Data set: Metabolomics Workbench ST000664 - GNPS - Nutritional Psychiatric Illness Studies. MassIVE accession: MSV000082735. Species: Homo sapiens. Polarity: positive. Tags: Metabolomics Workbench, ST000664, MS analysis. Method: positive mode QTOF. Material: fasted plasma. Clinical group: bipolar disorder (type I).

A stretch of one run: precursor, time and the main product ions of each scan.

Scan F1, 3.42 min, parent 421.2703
ions = [(59.0595, 408), (59.0663, 1020), (88.0743, 2241), (113.0013, 2821), (154.9335, 1321), (169.0238, 9729), (195.0338, 2780), (198.9595, 2245), (214.9558, 778), (256.9653, 3403), (256.9969, 6834), (257.0140, 1276), (272.0381, 1313), (314.9812, 942), (315.0426, 1412), (338.9668, 4642), (361.2028, 2017), (386.3537, 4692), (403.3389, 2132), (403.3701, 2132), (421.2701, 10000)]

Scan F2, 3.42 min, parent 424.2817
ions = [(89.0625, 3650), (117.0720, 1196), (149.0260, 3661), (151.0902, 1019), (201.1376, 1568), (222.1243, 823), (230.2577, 1677), (237.1452, 2977), (237.1584, 1277), (239.1519, 6927), (261.1426, 1786), (323.2187, 5604), (323.2334, 3726), (377.3700, 537), (389.3341, 7981), (389.3575, 1090), (407.3276, 8441), (407.3491, 3905), (424.2834, 10000)]

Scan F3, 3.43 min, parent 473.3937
ions = [(59.0626, 3584), (88.0768, 3879), (116.9651, 2362), (152.9897, 540), (195.0347, 10000), (237.0661, 1345), (237.0893, 4036), (279.0915, 5576), (279.1163, 1460), (279.1936, 365), (306.8773, 1148), (413.2586, 1332), (473.3962, 6006)]

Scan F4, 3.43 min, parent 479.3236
ions = [(59.0635, 10000), (195.0382, 2820), (289.2770, 1163), (314.9799, 2832), (397.0022, 454), (443.3691, 2400), (461.3831, 3918)]

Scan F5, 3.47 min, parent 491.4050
ions = [(59.0625, 10000), (100.1111, 1323), (101.1102, 371), (116.9706, 1431), (195.0299, 1804), (195.0394, 1675), (323.1122, 1769), (371.2366, 948), (379.1604, 1737), (403.1261, 494), (409.2895, 4729), (429.2705, 255), (431.0106, 1022), (431.2070, 2556), (431.2441, 7279), (431.2711, 2364), (433.3696, 1794), (435.2358, 1347), (455.3233, 1050), (474.3121, 536), (474.3520, 1206), (474.3767, 1072)]

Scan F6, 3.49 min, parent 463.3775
ions = [(137.0582, 531), (139.0760, 759), (165.0557, 1140), (165.0701, 591), (165.0918, 591), (167.0728, 594), (177.0912, 3411), (181.0855, 495), (195.0307, 771), (219.1555, 545), (341.0135, 1528), (385.3592, 1444), (389.3005, 908), (399.3559, 1838), (403.3509, 3840), (409.3679, 1117), (417.3716, 1221), (427.3515, 1807), (430.0863, 572), (445.3474, 1775), (445.3691, 5991), (463.3753, 10000)]

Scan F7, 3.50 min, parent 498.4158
ions = [(139.0754, 456), (177.0934, 1638), (179.0667, 325), (181.0804, 368), (307.3001, 293), (367.3246, 233), (372.9608, 528), (372.9796, 235), (375.2982, 235), (389.3159, 240), (390.9899, 360), (399.2501, 395), (399.3626, 911), (403.3419, 549), (403.3607, 597), (417.3805, 590), (427.3523, 1005), (445.3642, 5493), (457.3549, 260), (463.3799, 10000), (481.3631, 267), (498.4200, 645)]

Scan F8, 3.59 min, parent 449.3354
ions = [(59.0626, 10000), (60.0692, 768), (129.0571, 844), (130.0780, 1130), (195.0347, 3037), (195.0508, 1383), (196.0435, 1387), (341.3017, 2287), (342.3050, 8408), (372.9658, 1434), (381.3004, 483), (414.3342, 7307), (432.3394, 3347), (432.3696, 515), (449.3329, 3860)]

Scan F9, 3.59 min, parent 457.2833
ions = [(323.2234, 10000), (341.2366, 1083), (396.9924, 555), (397.2633, 1420), (457.2799, 7114)]

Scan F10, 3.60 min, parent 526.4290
ions = [(89.0605, 233), (104.1094, 111), (133.0858, 1119), (177.1082, 144), (177.1202, 144), (195.0435, 421), (283.1700, 710), (313.2875, 128), (327.1993, 3621), (332.1998, 264), (466.2764, 234), (491.4100, 80), (491.4453, 240), (509.1642, 163), (509.1830, 245), (509.3696, 408), (509.4012, 871), (509.4325, 707), (526.4269, 10000)]

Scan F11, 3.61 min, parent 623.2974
ions = [(59.0645, 543), (100.1115, 93), (195.0295, 585), (235.0806, 571), (371.0481, 2571), (371.0780, 90), (399.0079, 372), (429.2175, 482), (429.2651, 386), (479.2626, 714), (487.2282, 206), (561.2357, 735), (561.2593, 791), (561.2853, 552), (563.2103, 737), (563.2632, 221), (563.3737, 221), (565.0918, 111), (570.4640, 445), (588.4800, 565), (588.5040, 1921), (623.3005, 10000)]

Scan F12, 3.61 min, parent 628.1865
ions = [(207.0268, 605), (223.0656, 3533), (241.0710, 634), (266.9972, 2305), (281.0522, 2003), (297.0811, 1532), (341.0063, 709), (341.0252, 765), (355.0689, 10000), (371.1024, 9609), (415.2513, 587), (429.0909, 2573), (435.3704, 877), (435.3917, 1052), (435.4088, 1039), (445.1179, 2686), (480.3069, 710), (522.2305, 823), (568.2633, 687), (587.2289, 698), (593.1558, 673), (611.1556, 801)]

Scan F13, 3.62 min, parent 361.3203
ions = [(59.0616, 480), (71.0906, 1843), (105.0322, 1920), (116.9697, 1013), (154.9348, 777), (163.0748, 2593), (164.0796, 3086), (171.1079, 1633), (195.0334, 1309), (240.9700, 1454), (240.9892, 8242), (343.3047, 10000), (343.3288, 2893), (361.3163, 7124)]

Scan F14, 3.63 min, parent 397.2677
ions = [(55.0569, 634), (88.0831, 481), (101.0568, 1288), (147.1160, 621), (149.0231, 3992), (150.0271, 3347), (198.9504, 723), (217.0170, 503), (221.1395, 762), (256.9647, 1368), (262.1613, 1659), (277.0283, 5034), (314.9843, 909), (323.2252, 10000), (338.9717, 943), (341.2230, 947), (341.2504, 2366), (362.2783, 1300), (380.2004, 1332), (380.2216, 999), (380.3180, 666), (397.2697, 4231)]

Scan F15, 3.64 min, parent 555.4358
ions = [(59.0640, 1166), (195.0344, 1641), (196.0305, 616), (197.0370, 712), (282.0483, 625), (323.2260, 669), (355.0545, 510), (355.0843, 701), (356.0571, 875), (356.0762, 1569), (371.1043, 1630), (372.0966, 2964), (390.9798, 936), (421.1563, 833), (457.2942, 579), (481.2011, 742), (481.2213, 668), (495.2237, 1624), (495.2395, 2947), (497.2944, 2974), (499.2243, 605), (555.4339, 10000)]

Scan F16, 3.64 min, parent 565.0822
ions = [(116.9673, 513), (195.0344, 2634), (252.9510, 280), (268.9465, 414), (294.9975, 206), (310.9985, 681), (329.0066, 1370), (353.0323, 238), (371.0550, 10000), (565.0809, 1024)]

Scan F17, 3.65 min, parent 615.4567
ions = [(133.0828, 172), (177.1162, 221), (195.0359, 546), (195.0531, 231), (221.1407, 345), (256.9597, 159), (264.2467, 216), (281.2441, 445), (282.2491, 442), (282.2765, 167), (317.2707, 464), (319.2302, 292), (416.2468, 203), (481.2074, 1995), (495.2265, 590), (499.2269, 445), (555.2476, 2566), (580.5117, 160), (598.4907, 649), (598.5253, 1113), (606.9448, 898), (615.4521, 10000)]

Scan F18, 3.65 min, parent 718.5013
ions = [(184.0737, 1812), (195.0432, 519), (524.3605, 155), (718.4915, 10000)]

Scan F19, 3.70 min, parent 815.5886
ions = [(323.2254, 2659), (341.2367, 423), (397.2621, 992), (415.2723, 605), (457.2834, 10000), (663.5220, 975), (681.5319, 1163), (755.5688, 4197), (815.5892, 9214)]

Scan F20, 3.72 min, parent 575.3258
ions = [(217.0164, 10000), (381.2975, 597), (557.4490, 324), (558.4579, 1647), (575.3265, 3030)]

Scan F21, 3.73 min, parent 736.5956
ions = [(223.0481, 204), (245.1589, 620), (267.2673, 242), (268.2713, 229), (323.2251, 914), (341.3037, 1221), (342.3076, 1267), (343.3116, 716), (359.3155, 1202), (360.3191, 1976), (361.3219, 1088), (376.3413, 619), (377.3456, 1038), (378.2896, 10000), (378.3461, 729), (378.7922, 437), (415.2741, 690), (557.4434, 8486), (557.9439, 783), (736.5954, 1365)]

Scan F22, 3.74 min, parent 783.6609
ions = [(59.0624, 525), (184.0715, 2125), (185.0766, 494), (323.2238, 1407), (425.2569, 837), (425.2748, 279), (425.3037, 514), (425.3263, 1013), (506.3710, 449), (604.4314, 1085), (604.4858, 1278), (663.4967, 367), (663.5202, 605), (663.5596, 623), (723.4241, 306), (723.4545, 306), (723.5457, 6280), (724.5140, 537), (724.5900, 307), (752.5629, 469), (781.0618, 716), (783.6635, 10000)]

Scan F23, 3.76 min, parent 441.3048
ions = [(153.0019, 427), (175.0489, 2620), (307.2564, 242), (329.1609, 1126), (364.2030, 395), (382.2976, 1753), (383.3019, 540), (406.3723, 139), (423.3004, 1135), (441.3069, 10000)]

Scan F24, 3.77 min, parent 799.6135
ions = [(175.0448, 509), (307.2530, 392), (365.3242, 261), (399.2845, 346), (399.3031, 947), (423.2884, 334), (440.9781, 700), (441.0778, 252), (441.3062, 10000), (441.9757, 292), (647.5345, 301), (647.5659, 273), (665.5604, 2179), (721.5904, 391), (739.5900, 7778), (799.6072, 5415)]

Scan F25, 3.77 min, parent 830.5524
ions = [(184.0728, 326), (206.0003, 468), (338.2020, 1727), (341.3052, 773), (412.2407, 637), (454.2528, 1147), (472.2665, 5010), (472.3308, 522), (678.5016, 398), (678.5411, 224), (696.5096, 1803), (752.5041, 210), (752.5325, 1703), (770.5446, 10000), (830.5582, 6372)]

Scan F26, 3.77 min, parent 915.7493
ions = [(378.2897, 5576), (378.7948, 301), (557.2527, 224), (557.4429, 10000), (557.9452, 1021), (736.5968, 2458), (737.1025, 290), (855.4965, 393), (915.7386, 280)]

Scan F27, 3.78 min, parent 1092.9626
ions = [(267.2652, 288), (341.3088, 2734), (359.3140, 7056), (376.3410, 10000), (733.4565, 278), (733.4890, 209), (734.4028, 209), (734.5877, 209), (734.6364, 1035), (734.6629, 831), (734.6836, 617), (1032.7042, 248)]

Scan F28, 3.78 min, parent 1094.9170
ions = [(376.3463, 266), (377.3472, 291), (378.2888, 2522), (378.7934, 236), (557.4425, 10000), (557.9418, 617), (736.5979, 3149), (737.0874, 378), (915.7372, 662)]

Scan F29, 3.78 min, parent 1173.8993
ions = [(323.2263, 206), (457.2836, 2551), (663.5234, 235), (755.5718, 2316), (815.5883, 10000), (1173.9017, 441)]

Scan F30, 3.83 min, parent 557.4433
ions = [(131.0014, 343), (223.0489, 559), (245.1587, 997), (323.2254, 2742), (341.2353, 346), (341.3056, 439), (378.2888, 10000), (378.7899, 424), (397.2608, 204), (415.2725, 1367), (557.4429, 8550)]

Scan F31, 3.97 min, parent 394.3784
ions = [(59.0624, 10000), (133.0908, 314), (148.8880, 204), (149.0251, 332), (195.1217, 825), (232.9832, 2146), (250.9946, 222), (279.0859, 324), (293.0049, 1796), (311.0183, 226), (377.2487, 453), (377.3209, 687), (377.3653, 226), (394.3782, 4465)]

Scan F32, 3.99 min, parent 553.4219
ions = [(59.0621, 1689), (116.9682, 592), (195.0362, 4712), (217.0158, 250), (323.2254, 831), (359.3725, 313), (419.1675, 155), (433.2369, 580), (433.2538, 275), (457.1647, 161), (457.2803, 333), (489.4575, 459), (489.4796, 167), (493.0362, 293), (493.1898, 210), (499.4542, 443), (507.4934, 308), (517.2061, 215), (517.4646, 601), (535.4358, 175), (535.4715, 284), (553.4156, 10000)]

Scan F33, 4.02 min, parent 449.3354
ions = [(59.0628, 8906), (116.9673, 511), (195.0372, 953), (196.0283, 245), (196.0457, 331), (197.0456, 332), (222.8884, 261), (255.0090, 1006), (255.0899, 363), (262.8351, 227), (346.9350, 196), (368.3237, 470), (381.3019, 667), (387.3054, 276), (388.9695, 690), (414.3132, 356), (414.3520, 214), (417.3495, 1234), (431.3416, 291), (449.3384, 10000)]

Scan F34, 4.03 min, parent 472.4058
ions = [(59.0620, 3936), (109.1118, 1501), (145.9801, 1086), (187.0432, 737), (211.2401, 784), (213.1829, 787), (227.1957, 812), (233.0079, 823), (251.2296, 854), (338.1991, 5371), (341.3082, 1660), (356.2027, 1017), (391.3867, 1600), (409.4085, 10000), (412.2574, 5840), (413.2568, 4568), (419.2458, 1472), (437.3911, 7329), (454.2381, 1149), (455.2376, 2876), (455.3321, 1534), (472.4120, 2832)]

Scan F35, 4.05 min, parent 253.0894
ions = [(59.0631, 4177), (88.9376, 340), (114.9529, 234), (116.9680, 6973), (134.9785, 775), (152.9858, 200), (195.0356, 10000), (253.0896, 1255)]

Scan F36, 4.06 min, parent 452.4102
ions = [(59.0613, 406), (89.0598, 581), (95.0910, 229), (121.0990, 323), (133.0851, 604), (174.1471, 608), (195.0354, 327), (239.1487, 1956), (303.2875, 306), (305.2422, 307), (337.2746, 323), (392.2060, 232), (399.3712, 1054), (417.3712, 10000), (435.2410, 367), (435.3785, 7129), (452.4076, 1559)]

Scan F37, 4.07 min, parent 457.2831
ions = [(232.9844, 644), (293.0039, 511), (314.9786, 927), (315.2989, 653), (316.3139, 2322), (318.3223, 621), (323.2266, 4343), (333.3102, 900), (334.3180, 3601), (336.3383, 844), (341.2243, 573), (341.2471, 382), (351.3322, 1022), (352.3279, 4453), (362.3174, 2441), (396.3586, 651), (396.9941, 726), (397.2570, 841), (422.3320, 1019), (439.3339, 482), (440.3434, 10000), (457.2825, 3918)]

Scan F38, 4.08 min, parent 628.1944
ions = [(73.0499, 323), (207.0318, 572), (223.0632, 2595), (267.0045, 2227), (281.0487, 2913), (285.0159, 268), (297.0837, 1110), (299.0630, 545), (341.0173, 2185), (355.0735, 9951), (355.1137, 225), (371.1012, 10000), (389.1175, 706), (429.0951, 1770), (445.1239, 2539), (517.2578, 723), (593.1340, 919), (593.1601, 581), (611.2803, 1790), (611.3036, 1460), (611.5083, 393)]

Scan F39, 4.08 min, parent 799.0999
ions = [(217.0182, 5908), (393.0367, 235), (411.0468, 10000), (587.0305, 242), (587.0535, 1012), (605.0791, 3206), (605.1113, 467), (781.0528, 531), (781.1144, 212), (799.1000, 1295)]

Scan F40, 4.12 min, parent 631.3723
ions = [(59.0619, 1351), (195.0329, 877), (223.0578, 822), (253.0886, 1075), (268.9956, 570), (356.0777, 656), (357.0645, 1168), (358.0613, 713), (358.0840, 731), (372.1081, 2292), (373.0910, 1399), (373.1142, 1026), (374.0952, 2018), (437.1137, 727), (437.3219, 788), (446.1194, 1183), (448.1201, 511), (571.3378, 646), (571.4060, 1755), (595.4196, 566), (596.1550, 660), (631.3761, 10000)]

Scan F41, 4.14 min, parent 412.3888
ions = [(59.0631, 5054), (70.0640, 563), (88.0778, 4072), (100.1139, 2729), (146.8714, 612), (148.8923, 822), (148.9002, 411), (149.0223, 205), (217.0163, 4746), (218.0194, 5645), (218.0412, 249), (232.9821, 8442), (250.9945, 267), (293.0013, 10000), (311.0019, 1781), (311.0218, 891), (352.0445, 2842), (353.0435, 1265)]

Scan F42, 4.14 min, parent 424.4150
ions = [(71.0884, 237), (83.0892, 771), (89.0609, 798), (100.1135, 10000), (133.0867, 813), (136.9730, 1484), (149.0197, 1204), (182.9801, 381), (239.1513, 3346), (293.0319, 482), (407.2291, 1705), (407.3223, 1259), (407.3771, 284)]

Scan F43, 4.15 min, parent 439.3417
ions = [(59.0612, 125), (59.0675, 104), (89.0628, 205), (95.0835, 53), (154.9279, 270), (161.1364, 207), (214.9535, 717), (217.1606, 320), (239.1425, 378), (240.1518, 463), (256.9625, 348), (258.9618, 175), (315.2937, 386), (319.1925, 728), (333.3163, 1077), (365.2122, 415), (422.3565, 502), (439.3379, 10000)]

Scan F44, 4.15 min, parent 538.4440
ions = [(59.0635, 3728), (100.1129, 10000), (281.0378, 856), (281.0614, 2568), (386.3320, 1004), (497.2840, 4556), (521.3577, 3499)]

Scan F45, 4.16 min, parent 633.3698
ions = [(59.0633, 230), (161.1364, 1140), (195.0341, 10000), (217.0098, 1323), (439.3319, 941), (471.0802, 2599), (601.4912, 2936), (616.3880, 743), (633.3608, 6404)]

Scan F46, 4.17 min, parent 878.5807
ions = [(415.1823, 530), (471.2342, 784), (471.2555, 282), (527.2797, 332), (527.2960, 1427), (581.2310, 313), (583.3398, 419), (583.4226, 733), (601.5397, 425), (637.2816, 875), (637.3159, 729), (675.3140, 450), (675.3874, 450), (684.3903, 340), (693.3637, 571), (749.4055, 475), (749.4496, 1700), (787.4839, 608), (805.4739, 410), (805.4968, 369), (805.5089, 615), (878.5699, 10000)]

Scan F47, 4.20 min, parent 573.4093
ions = [(59.0647, 347), (116.9691, 295), (119.0847, 605), (133.0633, 413), (133.0988, 836), (161.1330, 2067), (195.0335, 2905), (217.0182, 590), (263.1294, 815), (301.2173, 237), (321.2514, 428), (397.1915, 272), (411.0304, 345), (423.3027, 246), (439.2445, 286), (453.1873, 290), (513.1780, 540), (513.2484, 309), (513.2975, 1062), (538.4824, 237), (556.3757, 241), (573.4032, 10000)]

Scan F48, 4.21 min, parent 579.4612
ions = [(100.1127, 198), (153.0533, 116), (165.0929, 119), (279.2463, 124), (281.2483, 161), (293.2076, 122), (392.3240, 113), (418.3731, 129), (419.3392, 228), (419.3640, 139), (420.3544, 475), (462.3599, 196), (479.3692, 571), (480.3763, 1874), (512.1970, 126), (515.5044, 200), (526.4724, 386), (543.4716, 1036), (544.4783, 933), (561.4872, 2001), (562.4870, 1976), (579.4677, 10000)]

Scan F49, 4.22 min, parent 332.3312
ions = [(58.0695, 318), (77.0393, 275), (91.0566, 1515), (91.0688, 299), (100.1122, 104), (105.0349, 160), (117.0680, 113), (119.0879, 1277), (149.0593, 4587), (150.0311, 511), (173.0928, 549), (195.0428, 583), (212.2256, 152), (217.0275, 307), (223.0630, 623), (240.2728, 2021), (271.9374, 516), (272.0736, 344), (297.2392, 809), (315.1471, 556), (315.1734, 741), (332.3280, 10000)]

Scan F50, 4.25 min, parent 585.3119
ions = [(116.9687, 898), (133.0826, 208), (134.9762, 365), (195.0355, 10000), (196.0400, 637), (197.0467, 254), (371.0529, 209), (371.2351, 209), (372.0801, 209), (372.2325, 418), (373.0511, 419), (391.0751, 300), (423.2995, 238), (465.2567, 390), (524.9842, 414), (585.3195, 1241)]

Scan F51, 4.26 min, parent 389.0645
ions = [(116.9678, 3313), (134.9772, 551), (152.9907, 238), (195.0359, 10000), (371.0553, 1947), (389.0645, 593)]

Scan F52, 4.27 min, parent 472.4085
ions = [(59.0619, 6685), (99.0404, 370), (100.1184, 745), (195.0325, 520), (338.2419, 9243), (409.3956, 7534), (472.4044, 10000)]

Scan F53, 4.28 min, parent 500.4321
ions = [(100.1119, 10000), (100.1180, 2000), (127.0511, 676), (324.2339, 3239), (374.9626, 9291), (441.3217, 1259), (441.9995, 2521), (447.2579, 2538), (465.4216, 2587)]

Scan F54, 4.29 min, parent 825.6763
ions = [(117.0927, 384), (175.1325, 845), (233.1735, 770), (291.2159, 480), (349.2609, 374), (541.3930, 10000), (807.5683, 204), (808.6469, 3022), (825.6720, 6836)]

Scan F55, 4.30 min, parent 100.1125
ions = [(53.0420, 453), (55.0568, 10000), (83.0875, 7617), (100.1144, 5073)]

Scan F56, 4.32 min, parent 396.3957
ions = [(55.0566, 358), (57.0715, 602), (59.0625, 3281), (71.0872, 385), (73.0666, 269), (101.0596, 1139), (113.1308, 859), (119.0736, 217), (149.0230, 10000), (202.0477, 298), (232.9795, 288), (249.0745, 1482), (249.0911, 248), (261.1476, 1068), (277.0221, 314), (277.0287, 262), (295.1931, 216), (361.2086, 359), (361.2554, 239), (379.2015, 1440), (379.2192, 2114), (396.3927, 3247)]

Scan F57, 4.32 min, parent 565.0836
ions = [(116.9671, 326), (195.0343, 2998), (268.9467, 400), (310.9912, 469), (329.0049, 1349), (371.0534, 10000), (565.0833, 1155)]

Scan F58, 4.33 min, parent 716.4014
ions = [(119.0830, 1340), (189.0633, 241), (269.1072, 863), (285.1769, 988), (309.1924, 309), (395.2076, 814), (411.1834, 474), (411.2186, 237), (417.2261, 358), (431.2218, 1458), (563.2679, 463), (563.2780, 463), (563.2972, 1110), (565.2941, 3892), (565.3160, 1506), (573.3807, 1633), (699.2177, 619), (699.3673, 10000), (699.5146, 773), (699.5420, 1289), (716.4061, 5137)]

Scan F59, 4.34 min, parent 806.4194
ions = [(59.0623, 167), (59.0681, 125), (184.0717, 1912), (184.1023, 551), (195.0362, 567), (721.4889, 873), (744.4373, 480), (746.4055, 444), (748.3546, 1334), (748.3983, 222), (788.4978, 456), (789.5940, 228), (806.4183, 10000)]

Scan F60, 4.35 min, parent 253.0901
ions = [(59.0629, 4050), (88.9369, 270), (114.9522, 289), (116.9681, 7305), (134.9781, 578), (152.9880, 244), (195.0360, 10000), (253.0892, 1190)]

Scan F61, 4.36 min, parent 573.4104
ions = [(59.0631, 1436), (100.1148, 476), (116.9580, 232), (116.9701, 386), (195.0357, 2808), (247.1514, 449), (323.2265, 300), (323.2399, 257), (411.0320, 1158), (467.2475, 617), (513.2565, 539), (513.3069, 4150), (513.3294, 162), (556.4526, 168), (573.4124, 10000)]

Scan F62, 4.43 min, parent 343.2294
ions = [(59.0703, 1239), (105.0324, 4130), (163.0746, 3603), (239.0038, 9973), (239.0161, 7213), (240.2245, 10000), (256.9796, 3877)]

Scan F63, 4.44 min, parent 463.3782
ions = [(59.0620, 1183), (59.0674, 748), (139.0757, 306), (195.0349, 1632), (364.3661, 991), (381.2892, 760), (430.0892, 269), (445.3644, 1918), (445.3758, 1096), (446.1155, 1919), (463.3754, 10000)]
